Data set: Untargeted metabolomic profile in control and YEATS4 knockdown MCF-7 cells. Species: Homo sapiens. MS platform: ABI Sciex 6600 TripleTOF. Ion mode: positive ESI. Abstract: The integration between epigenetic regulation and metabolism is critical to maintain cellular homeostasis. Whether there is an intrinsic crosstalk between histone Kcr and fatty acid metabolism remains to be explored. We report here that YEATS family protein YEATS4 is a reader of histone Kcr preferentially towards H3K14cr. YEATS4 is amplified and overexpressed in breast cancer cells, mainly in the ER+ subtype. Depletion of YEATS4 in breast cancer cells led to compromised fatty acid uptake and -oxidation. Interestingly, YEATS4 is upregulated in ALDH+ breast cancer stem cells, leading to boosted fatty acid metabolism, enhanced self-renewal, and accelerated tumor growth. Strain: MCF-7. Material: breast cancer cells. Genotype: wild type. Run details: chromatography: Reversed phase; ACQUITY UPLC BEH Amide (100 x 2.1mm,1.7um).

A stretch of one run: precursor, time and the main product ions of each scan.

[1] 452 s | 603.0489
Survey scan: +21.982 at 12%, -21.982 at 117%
ion 97.0301: 17; ion 200.9409: 3; ion 296.9655: 5; ion 329.0289: 5; ion 347.0369: 3; ion 405.0306: 29; ion 427.0089: 100

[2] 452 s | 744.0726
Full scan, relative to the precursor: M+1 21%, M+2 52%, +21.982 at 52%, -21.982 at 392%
ion 95.0812: 3; ion 146.0151: 3; ion 249.0623: 3; ion 296.9655: 3; ion 329.0289: 5; ion 347.0474: 3; ion 388.3406: 3; ion 427.0089: 100; ion 443.3497: 3; ion 515.0325: 3; ion 568.0303: 3; ion 603.0538: 22; ion 604.0516: 5; ion 652.5000: 3

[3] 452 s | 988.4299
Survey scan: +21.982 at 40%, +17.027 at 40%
ion 81.8928: 100; ion 184.0780: 100; ion 204.0848: 50; ion 258.2094: 50; ion 262.2311: 50; ion 287.1309: 50; ion 291.8078: 50; ion 299.1321: 50; ion 299.9810: 100; ion 302.1391: 50; ion 313.7021: 50; ion 316.8238: 50; ion 427.0117: 100; ion 476.7462: 100; ion 531.2391: 100; ion 600.3408: 100; ion 743.9338: 100; ion 744.2137: 100; ion 744.4284: 100; ion 803.4028: 100; ion 897.0110: 100; ion 982.8557: 100

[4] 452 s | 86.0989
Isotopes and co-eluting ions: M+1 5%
ion 41.0524: 33; ion 42.0352: 67; ion 43.0462: 29; ion 44.0198: 29; ion 48.9381: 29; ion 50.9783: 29; ion 51.9147: 29; ion 54.0464: 33; ion 56.0525: 100; ion 56.9399: 29; ion 57.9004: 29; ion 58.0352: 29; ion 58.9769: 29; ion 59.9381: 29; ion 61.0530: 33; ion 65.0668: 33; ion 67.0416: 33; ion 68.0326: 33; ion 70.0692: 33; ion 71.0763: 67; ion 79.9484: 33; ion 82.9722: 33

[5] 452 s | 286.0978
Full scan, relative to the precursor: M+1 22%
ion 57.0746: 4; ion 60.0807: 11; ion 71.0751: 7; ion 84.0858: 4; ion 86.1004: 41; ion 87.0143: 4; ion 104.1111: 11; ion 107.0264: 4; ion 116.0805: 4; ion 120.0677: 4; ion 123.0208: 4; ion 134.9615: 4; ion 145.8809: 4; ion 149.9160: 4; ion 176.9690: 7; ion 182.9927: 7; ion 184.9752: 19; ion 206.1275: 7; ion 209.0108: 100; ion 227.0229: 19; ion 268.0825: 15; ion 279.0135: 7

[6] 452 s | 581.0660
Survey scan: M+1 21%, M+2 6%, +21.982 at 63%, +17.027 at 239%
ion 97.0301: 100; ion 209.0148: 5; ion 227.0822: 8; ion 274.9881: 5; ion 289.0294: 5; ion 293.0044: 5; ion 307.0468: 8; ion 405.0219: 13

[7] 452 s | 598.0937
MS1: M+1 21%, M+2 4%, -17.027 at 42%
ion 97.0315: 100; ion 227.0758: 4; ion 274.9811: 10; ion 292.9948: 8; ion 307.0443: 8; ion 405.0275: 79

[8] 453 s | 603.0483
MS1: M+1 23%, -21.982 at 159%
ion 97.0315: 16; ion 200.9408: 3; ion 274.9881: 3; ion 296.9653: 4; ion 329.0312: 5; ion 405.0247: 22; ion 427.0086: 100

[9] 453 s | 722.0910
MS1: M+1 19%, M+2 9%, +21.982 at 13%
ion 44.0497: 4; ion 142.0331: 100; ion 318.0706: 8; ion 329.0312: 5; ion 405.0303: 8; ion 427.0086: 27; ion 546.0530: 44

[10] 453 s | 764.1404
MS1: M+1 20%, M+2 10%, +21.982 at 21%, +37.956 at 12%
ion 184.0798: 100

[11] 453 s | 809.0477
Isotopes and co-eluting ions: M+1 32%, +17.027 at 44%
ion 97.0301: 39; ion 184.0798: 18; ion 274.9858: 9; ion 292.9923: 9; ion 307.0419: 15; ion 405.0275: 100; ion 484.9928: 19; ion 501.0441: 4; ion 809.0367: 21

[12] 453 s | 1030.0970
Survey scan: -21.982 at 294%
ion 242.8490: 27; ion 270.0789: 27; ion 292.9899: 27; ion 307.0394: 27; ion 405.0247: 67; ion 427.0115: 27; ion 428.0518: 27; ion 450.0235: 72; ion 455.2500: 13; ion 455.9699: 13; ion 457.0569: 13; ion 482.0323: 13; ion 485.0052: 27; ion 492.7986: 13; ion 496.6559: 13; ion 499.9311: 13; ion 603.0534: 54; ion 626.0605: 27; ion 774.0779: 100; ion 809.0088: 27; ion 854.0449: 96; ion 877.2077: 27

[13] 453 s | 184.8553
ion 45.0355: 5; ion 46.0398: 3; ion 60.0829: 5; ion 61.0871: 9; ion 71.0751: 6; ion 72.0786: 19; ion 80.9758: 4; ion 87.1022: 100; ion 98.9876: 54; ion 105.1130: 5; ion 125.0052: 55; ion 126.0097: 33; ion 167.0737: 6

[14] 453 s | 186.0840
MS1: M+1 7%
ion 45.0355: 11; ion 56.0515: 4; ion 60.0840: 17; ion 61.0871: 4; ion 71.0739: 31; ion 72.0786: 13; ion 73.0807: 4; ion 86.0978: 96; ion 87.1022: 26; ion 88.1045: 14; ion 98.9862: 27; ion 100.9902: 63; ion 104.1125: 6; ion 105.1130: 3; ion 106.1168: 3; ion 125.0036: 19; ion 126.0081: 21; ion 127.0071: 100; ion 168.0706: 5; ion 186.0836: 5

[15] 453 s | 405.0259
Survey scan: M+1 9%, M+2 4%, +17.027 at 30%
ion 69.0343: 5; ion 97.0315: 100; ion 113.0361: 4

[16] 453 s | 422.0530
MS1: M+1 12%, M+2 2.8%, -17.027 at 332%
ion 97.0315: 100

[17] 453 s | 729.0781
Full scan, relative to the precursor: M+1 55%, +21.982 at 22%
ion 97.0315: 100; ion 227.0695: 4; ion 405.0303: 7

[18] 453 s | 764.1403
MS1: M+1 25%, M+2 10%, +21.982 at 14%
ion 184.0779: 100

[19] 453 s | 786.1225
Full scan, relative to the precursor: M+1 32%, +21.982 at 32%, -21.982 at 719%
ion 184.0779: 100; ion 206.0630: 3; ion 530.1121: 5; ion 610.0901: 5; ion 786.1125: 7

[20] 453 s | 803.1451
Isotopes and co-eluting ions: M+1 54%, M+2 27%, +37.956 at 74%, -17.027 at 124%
ion 134.0292: 9; ion 177.0756: 4; ion 184.0779: 9; ion 223.0804: 100; ion 413.2084: 4; ion 530.1347: 4; ion 610.0693: 4; ion 626.0535: 4; ion 627.0526: 11; ion 786.1047: 4

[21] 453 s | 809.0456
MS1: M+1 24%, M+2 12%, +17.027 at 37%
ion 97.0315: 54; ion 164.9641: 4; ion 178.9582: 4; ion 181.2195: 4; ion 201.9581: 4; ion 223.0825: 18; ion 227.0843: 4; ion 248.7229: 4; ion 251.1446: 4; ion 255.1987: 4; ion 259.2898: 4; ion 263.0851: 4; ion 274.9928: 11; ion 276.0215: 4; ion 293.0068: 15; ion 307.0419: 15; ion 325.0588: 7; ion 405.0190: 100; ion 484.9990: 30; ion 501.0504: 7; ion 547.0715: 7; ion 711.0521: 7

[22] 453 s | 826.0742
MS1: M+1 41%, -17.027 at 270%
ion 97.0315: 16; ion 227.0716: 5; ion 292.9899: 7; ion 307.0493: 4; ion 405.0247: 100; ion 484.9990: 35; ion 501.0441: 5; ion 711.0746: 4; ion 809.0408: 95

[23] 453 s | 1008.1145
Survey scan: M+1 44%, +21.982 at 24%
ion 160.0322: 4; ion 175.1825: 4; ion 274.9858: 4; ion 334.9361: 4; ion 348.0769: 4; ion 405.0275: 12; ion 420.9058: 4; ion 428.0547: 100; ion 484.9959: 6; ion 501.0567: 4; ion 603.0638: 6; ion 604.0443: 8; ion 752.0974: 8; ion 809.0408: 23; ion 831.0300: 8; ion 832.0836: 11; ion 1008.1248: 6

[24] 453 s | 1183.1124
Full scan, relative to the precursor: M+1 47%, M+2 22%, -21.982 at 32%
ion 184.0837: 6; ion 195.0519: 6; ion 427.0086: 15; ion 428.0605: 18; ion 603.0500: 69; ion 604.0547: 6; ion 671.0748: 6; ion 751.0648: 30; ion 779.1183: 12; ion 831.0461: 25; ion 909.0805: 6; ion 927.1142: 31; ion 1007.0809: 100; ion 1008.1873: 6

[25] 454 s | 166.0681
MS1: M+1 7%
ion 45.0336: 4; ion 56.0494: 10; ion 58.0674: 16; ion 59.0503: 6; ion 62.8962: 4; ion 67.0302: 4; ion 71.0751: 37; ion 74.0257: 6; ion 77.0499: 4; ion 79.0563: 4; ion 80.9746: 8; ion 83.0030: 4; ion 84.0008: 10; ion 86.0978: 100; ion 95.8873: 4; ion 102.0210: 4; ion 103.0570: 10; ion 112.0075: 4; ion 120.0862: 15; ion 121.0940: 4; ion 130.1449: 4

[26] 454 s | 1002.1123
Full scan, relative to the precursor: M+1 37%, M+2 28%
ion 405.0249: 22; ion 485.0054: 4; ion 581.0599: 4; ion 729.0784: 13; ion 809.0531: 100; ion 985.0774: 7

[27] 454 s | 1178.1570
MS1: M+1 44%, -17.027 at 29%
ion 405.0362: 8; ion 581.0599: 4; ion 649.0903: 3; ion 729.0708: 26; ion 809.0491: 100; ion 905.1064: 8; ion 985.0862: 22; ion 1161.1240: 5

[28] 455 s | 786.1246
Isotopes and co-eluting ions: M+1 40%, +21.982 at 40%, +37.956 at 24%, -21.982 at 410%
ion 184.0799: 100; ion 206.0631: 4; ion 530.1123: 5; ion 610.0765: 6; ion 786.1208: 6

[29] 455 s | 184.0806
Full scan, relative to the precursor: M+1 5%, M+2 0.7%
ion 45.0355: 13; ion 60.0829: 12; ion 71.0751: 30; ion 86.0991: 100; ion 98.9877: 58; ion 104.1097: 6; ion 125.0037: 97; ion 166.0688: 4

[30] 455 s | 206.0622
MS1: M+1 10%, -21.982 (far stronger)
ion 43.0333: 4; ion 56.0515: 4; ion 62.9441: 4; ion 64.9173: 4; ion 71.0751: 22; ion 82.9978: 4; ion 84.0446: 4; ion 86.0978: 100; ion 98.9863: 4; ion 104.1097: 4; ion 116.0215: 4; ion 117.1003: 4; ion 120.8853: 4; ion 125.0995: 4; ion 130.0038: 4; ion 135.0791: 4; ion 140.1601: 4; ion 140.8798: 4; ion 146.9948: 9; ion 148.0600: 4; ion 149.9109: 4; ion 150.0692: 4

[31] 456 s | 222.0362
ion 41.0578: 7; ion 54.9876: 7; ion 56.9674: 7; ion 70.0457: 7; ion 71.0739: 13; ion 77.8724: 7; ion 86.1017: 13; ion 86.8650: 7; ion 87.0458: 13; ion 98.9779: 100; ion 102.9514: 7; ion 105.1433: 7; ion 118.9216: 13; ion 121.0800: 7; ion 127.9815: 7; ion 130.9541: 7; ion 138.9697: 7; ion 149.0278: 7; ion 150.0606: 6; ion 162.9558: 7; ion 200.8193: 7; ion 209.2547: 7

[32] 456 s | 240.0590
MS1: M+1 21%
ion 53.0192: 67; ion 56.0515: 33; ion 89.0608: 33; ion 96.9983: 33; ion 98.9793: 100; ion 106.0343: 33; ion 117.1033: 33; ion 118.9278: 33; ion 133.0759: 33; ion 134.8309: 33; ion 160.1638: 33; ion 160.8921: 29; ion 161.1418: 29; ion 161.9760: 29; ion 162.9505: 67; ion 187.1933: 33; ion 193.0687: 33; ion 196.8322: 33; ion 200.1407: 33; ion 203.8238: 33; ion 222.0677: 33; ion 238.1957: 33

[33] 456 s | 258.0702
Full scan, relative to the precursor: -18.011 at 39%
ion 45.0336: 4; ion 60.0840: 7; ion 71.0763: 4; ion 84.0472: 4; ion 86.0991: 27; ion 98.9793: 7; ion 104.1097: 100; ion 125.0021: 27; ion 166.0634: 9; ion 184.0799: 9

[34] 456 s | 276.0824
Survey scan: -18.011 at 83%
ion 49.9858: 33; ion 54.9220: 33; ion 56.0515: 33; ion 59.0384: 33; ion 68.9981: 33; ion 84.0510: 100; ion 85.0318: 100; ion 98.9765: 33; ion 102.0621: 33; ion 104.1169: 33; ion 109.1054: 33; ion 111.0147: 33; ion 125.0037: 33; ion 126.0855: 67; ion 129.0282: 33; ion 130.0887: 33; ion 136.9311: 100; ion 148.1164: 67; ion 156.0325: 67; ion 166.0562: 67; ion 167.1209: 67; ion 194.0424: 67

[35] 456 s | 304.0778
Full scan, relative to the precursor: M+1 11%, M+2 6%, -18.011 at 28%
ion 60.0818: 6; ion 84.0472: 7; ion 86.1004: 31; ion 98.9863: 4; ion 102.0579: 4; ion 125.0021: 18; ion 146.9863: 20; ion 166.0598: 5; ion 176.0448: 3; ion 184.0799: 100; ion 194.0561: 17; ion 206.0630: 13; ion 212.0635: 12

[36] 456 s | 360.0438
ion 48.9873: 15; ion 69.9540: 31; ion 70.0716: 15; ion 72.0679: 15; ion 84.0498: 15; ion 86.0978: 46; ion 90.8643: 15; ion 92.9432: 15; ion 102.0564: 15; ion 104.9992: 15; ion 112.9390: 15; ion 116.8556: 15; ion 123.0816: 15; ion 125.0021: 15; ion 140.0037: 15; ion 146.9846: 31; ion 152.8069: 15; ion 160.9296: 15; ion 166.0254: 15; ion 167.9996: 15; ion 184.0761: 100; ion 194.0228: 31

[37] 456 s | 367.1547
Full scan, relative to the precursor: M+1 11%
ion 86.0991: 4; ion 104.1097: 16; ion 184.0799: 100

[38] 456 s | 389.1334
ion 86.0991: 5; ion 104.1083: 13; ion 146.9846: 4; ion 184.0799: 100; ion 206.0650: 7

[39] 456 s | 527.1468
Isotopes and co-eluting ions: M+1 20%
ion 146.9863: 11; ion 206.0650: 100

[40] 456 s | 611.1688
ion 146.9829: 5; ion 177.0364: 12; ion 184.0780: 100; ion 206.0650: 44; ion 231.0534: 3; ion 243.0528: 3; ion 306.0847: 3; ion 355.0863: 4; ion 356.0881: 3; ion 421.1078: 18; ion 475.1272: 5; ion 550.1527: 8

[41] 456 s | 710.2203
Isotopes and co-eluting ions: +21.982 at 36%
ion 100.0953: 4; ion 104.1126: 8; ion 184.0780: 15; ion 206.0590: 10; ion 330.0467: 4; ion 368.3377: 4; ion 389.1412: 100; ion 421.1078: 4; ion 610.8646: 4; ion 710.2243: 6

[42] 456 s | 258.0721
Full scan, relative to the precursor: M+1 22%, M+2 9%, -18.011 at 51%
ion 60.0851: 8; ion 71.0751: 5; ion 86.1017: 13; ion 98.9863: 8; ion 104.1111: 100; ion 125.0068: 19; ion 150.0641: 5; ion 166.0670: 13; ion 184.0818: 18

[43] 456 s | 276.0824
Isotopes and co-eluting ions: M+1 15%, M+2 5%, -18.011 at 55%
ion 43.9071: 13; ion 57.0385: 13; ion 59.0082: 13; ion 61.0421: 13; ion 68.9958: 26; ion 80.0641: 13; ion 84.0485: 100; ion 85.0266: 13; ion 86.0965: 13; ion 102.0607: 26; ion 104.1126: 39; ion 110.8548: 13; ion 111.0088: 13; ion 122.8914: 13; ion 125.0037: 13; ion 126.9327: 26; ion 136.9361: 26; ion 138.0220: 39; ion 150.0658: 26; ion 152.0366: 26; ion 166.0598: 26; ion 209.8203: 26

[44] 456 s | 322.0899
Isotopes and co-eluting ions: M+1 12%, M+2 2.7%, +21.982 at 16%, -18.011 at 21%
ion 56.0505: 7; ion 84.0472: 52; ion 85.0318: 12; ion 102.0579: 20; ion 129.0218: 5; ion 130.0535: 21; ion 138.0236: 7; ion 152.0383: 4; ion 156.0325: 17; ion 166.0562: 18; ion 174.0479: 7; ion 176.0392: 10; ion 180.0334: 5; ion 184.0685: 8; ion 194.0522: 90; ion 198.0467: 3; ion 212.0635: 100; ion 222.0468: 14; ion 240.0582: 14; ion 258.0716: 3

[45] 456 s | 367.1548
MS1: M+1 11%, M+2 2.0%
ion 86.0991: 4; ion 104.1097: 15; ion 184.0799: 100

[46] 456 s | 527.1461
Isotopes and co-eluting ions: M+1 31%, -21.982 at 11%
ion 86.0991: 6; ion 104.1097: 7; ion 146.9863: 8; ion 184.0780: 49; ion 206.0630: 100

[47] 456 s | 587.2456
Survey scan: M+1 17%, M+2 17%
ion 72.9606: 3; ion 86.0965: 3; ion 146.9897: 5; ion 180.0937: 58; ion 184.0799: 3; ion 206.0610: 100; ion 425.9059: 3; ion 551.0926: 7

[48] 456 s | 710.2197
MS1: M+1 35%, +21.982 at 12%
ion 104.1097: 6; ion 184.0761: 5; ion 206.0630: 13; ion 363.0970: 3; ion 367.1439: 3; ion 389.1357: 100; ion 668.6125: 3; ion 692.1867: 3

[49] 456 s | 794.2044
ion 104.1068: 8; ion 184.0799: 31; ion 191.0762: 4; ion 191.7840: 4; ion 202.1179: 4; ion 204.0405: 4; ion 228.7456: 4; ion 239.8536: 4; ion 249.0489: 4; ion 249.8768: 4; ion 260.8423: 8; ion 363.2952: 8; ion 367.1573: 100; ion 389.1329: 19; ion 394.6945: 4; ion 406.4940: 4; ion 407.0779: 4; ion 410.9490: 4; ion 447.1275: 8; ion 529.6593: 8; ion 550.5121: 8; ion 739.7192: 8

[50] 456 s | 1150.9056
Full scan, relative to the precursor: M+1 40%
ion 175.1584: 67; ion 184.0780: 67; ion 343.9648: 33; ion 346.3721: 33; ion 350.1435: 33; ion 351.2357: 33; ion 356.4356: 33; ion 360.4106: 33; ion 363.9705: 33; ion 367.1520: 100; ion 371.4136: 33; ion 378.1500: 33; ion 381.9445: 33; ion 390.6786: 33; ion 396.1785: 33; ion 399.3204: 33; ion 401.2437: 33; ion 414.2548: 33; ion 477.4060: 67; ion 484.7979: 67; ion 794.4924: 67; ion 805.8262: 67

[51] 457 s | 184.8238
ion 45.0355: 7; ion 46.0379: 4; ion 60.0818: 5; ion 61.0849: 6; ion 71.0751: 6; ion 72.0786: 20; ion 80.9759: 4; ion 87.1022: 100; ion 98.9877: 62; ion 105.1145: 8; ion 125.0037: 63; ion 126.0082: 35; ion 167.0719: 5

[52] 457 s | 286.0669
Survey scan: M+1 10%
ion 60.0829: 8; ion 61.0838: 8; ion 71.0739: 14; ion 72.0786: 19; ion 84.0472: 6; ion 86.0991: 69; ion 87.1035: 98; ion 98.9877: 100; ion 104.1083: 24; ion 105.1130: 8; ion 125.0037: 80; ion 126.0050: 27; ion 146.9880: 6; ion 167.0664: 6; ion 176.0411: 6; ion 182.9908: 6; ion 184.0780: 10; ion 184.9733: 10; ion 185.0785: 8; ion 209.0129: 58; ion 227.0187: 8; ion 268.0871: 8

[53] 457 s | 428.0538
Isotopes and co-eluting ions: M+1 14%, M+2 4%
ion 136.0658: 100; ion 245.0529: 4; ion 348.0848: 13

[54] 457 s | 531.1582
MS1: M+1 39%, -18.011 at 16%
ion 136.0675: 4; ion 184.0799: 100

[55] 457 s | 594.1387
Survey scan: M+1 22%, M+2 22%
ion 63.8943: 13; ion 86.0978: 13; ion 149.0381: 13; ion 177.0383: 32; ion 179.0278: 6; ion 184.0818: 100; ion 193.0238: 13; ion 229.2560: 6; ion 231.0555: 19; ion 234.0645: 6; ion 235.0245: 6; ion 240.2172: 6; ion 243.0462: 13; ion 245.0661: 13; ion 306.0897: 13; ion 313.1696: 13; ion 318.0757: 13; ion 346.0636: 13; ion 404.0637: 13; ion 421.1020: 26; ion 475.1272: 13; ion 550.1527: 13

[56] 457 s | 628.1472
ion 177.0401: 80; ion 181.7780: 20; ion 184.0856: 60; ion 185.0345: 20; ion 193.0296: 20; ion 199.8685: 40; ion 206.0691: 20; ion 223.8052: 40; ion 236.1138: 20; ion 248.9579: 20; ion 260.3092: 20; ion 306.0872: 40; ion 346.0662: 40; ion 363.0943: 100; ion 364.0939: 40; ion 389.1385: 40; ion 398.3774: 40; ion 429.1109: 40; ion 492.1375: 60; ion 493.1326: 40; ion 530.1575: 60; ion 566.1392: 40

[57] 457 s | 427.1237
ion 72.0822: 3; ion 86.0978: 13; ion 104.1082: 3; ion 184.9733: 3; ion 244.0484: 100; ion 350.0382: 20; ion 368.0491: 18; ion 409.1134: 10; ion 427.1189: 3

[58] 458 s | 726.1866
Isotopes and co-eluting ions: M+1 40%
ion 77.0807: 9; ion 86.1004: 9; ion 104.1111: 18; ion 184.0760: 14; ion 185.0842: 9; ion 222.0342: 9; ion 225.2455: 9; ion 244.0506: 100; ion 252.8178: 9; ion 255.7670: 9; ion 270.2429: 9; ion 287.1092: 9; ion 302.3099: 9; ion 305.1142: 18; ion 345.7184: 9; ion 350.0382: 27; ion 362.6926: 9; ion 363.7961: 9; ion 368.0599: 14; ion 405.1180: 34; ion 409.1105: 26; ion 557.1332: 14

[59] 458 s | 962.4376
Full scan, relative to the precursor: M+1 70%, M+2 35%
ion 52.0454: 2; ion 99.0198: 2; ion 113.9554: 2; ion 172.9371: 2; ion 184.0779: 5; ion 198.9357: 2; ion 204.0947: 2; ion 209.8874: 2; ion 239.9710: 2; ion 242.8928: 2; ion 251.9537: 2; ion 272.9039: 2; ion 301.9166: 2; ion 315.1822: 2; ion 349.0476: 2; ion 366.1508: 2; ion 367.1572: 3; ion 399.1939: 2; ion 435.2256: 6; ion 528.2047: 5; ion 800.3816: 5; ion 962.4481: 100

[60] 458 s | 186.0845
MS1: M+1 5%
ion 45.0345: 12; ion 60.0818: 17; ion 71.0751: 26; ion 82.9812: 3; ion 86.0991: 92; ion 88.1058: 15; ion 98.9876: 13; ion 100.9916: 52; ion 104.1097: 7; ion 125.0052: 6; ion 126.0081: 14; ion 127.0087: 100; ion 168.0724: 7; ion 186.0835: 6
